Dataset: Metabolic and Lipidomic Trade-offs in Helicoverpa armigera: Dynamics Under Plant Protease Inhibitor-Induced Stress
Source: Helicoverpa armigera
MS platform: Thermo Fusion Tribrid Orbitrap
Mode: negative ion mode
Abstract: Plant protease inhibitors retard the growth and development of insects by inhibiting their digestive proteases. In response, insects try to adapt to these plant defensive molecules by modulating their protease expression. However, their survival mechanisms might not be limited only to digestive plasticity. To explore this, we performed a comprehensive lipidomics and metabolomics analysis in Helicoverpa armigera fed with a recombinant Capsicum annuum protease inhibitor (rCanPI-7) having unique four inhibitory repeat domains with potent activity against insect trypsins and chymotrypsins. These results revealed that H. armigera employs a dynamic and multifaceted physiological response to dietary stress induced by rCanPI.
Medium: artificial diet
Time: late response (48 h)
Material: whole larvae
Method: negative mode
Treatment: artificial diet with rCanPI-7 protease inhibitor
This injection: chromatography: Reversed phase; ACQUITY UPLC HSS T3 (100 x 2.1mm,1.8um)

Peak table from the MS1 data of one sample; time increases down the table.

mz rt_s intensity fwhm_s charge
753.5156 677 2.6e4 18 1
716.5452 677 2.4e4 9 -
713.5161 677 2.3e4 16 -
642.5334 677 1.5e4 16 -
852.5790 679 6.4e4 16 1
673.4839 679 5.7e4 23 -
207.1478 679 2.4e4 23 -
736.5305 679 1.8e4 16 -
913.5447 679 1.6e4 18 -
931.5529 679 1.5e4 21 1
942.5572 679 1.4e4 12 -
800.5924 681 1.0e5 14 1
788.5922 681 9.2e4 14 -
796.5151 681 6.1e4 16 1
727.5390 681 4.6e4 5 -
886.5381 681 4.3e4 16 1
845.5688 681 4.0e4 23 1
889.5845 681 3.4e4 18 1
815.5965 681 2.7e4 20 1
731.5344 681 2.6e4 16 -
766.5035 681 2.2e4 14 1
764.5467 681 1.7e4 14 -
674.5161 681 1.2e4 11 -
835.6877 681 1.0e4 21 -
904.5966 681 1.0e4 7 -
699.4995 683 6.0e4 21 1
581.5169 683 5.1e4 11 -
775.5494 683 4.0e4 14 -
1032.5402 683 3.5e4 14 1
922.5805 683 3.2e4 16 1
675.5479 683 2.7e4 14 1
606.5113 683 2.5e4 25 1
1006.5242 683 2.1e4 16 1
958.5379 683 1.6e4 18 1
944.4880 683 1.6e4 12 -
1025.2543 683 1.2e4 9 1
864.5018 683 1.1e4 9 -
700.5320 684 8.1e4 14 -
570.5125 684 5.4e4 14 1
395.3904 684 3.0e4 13 1
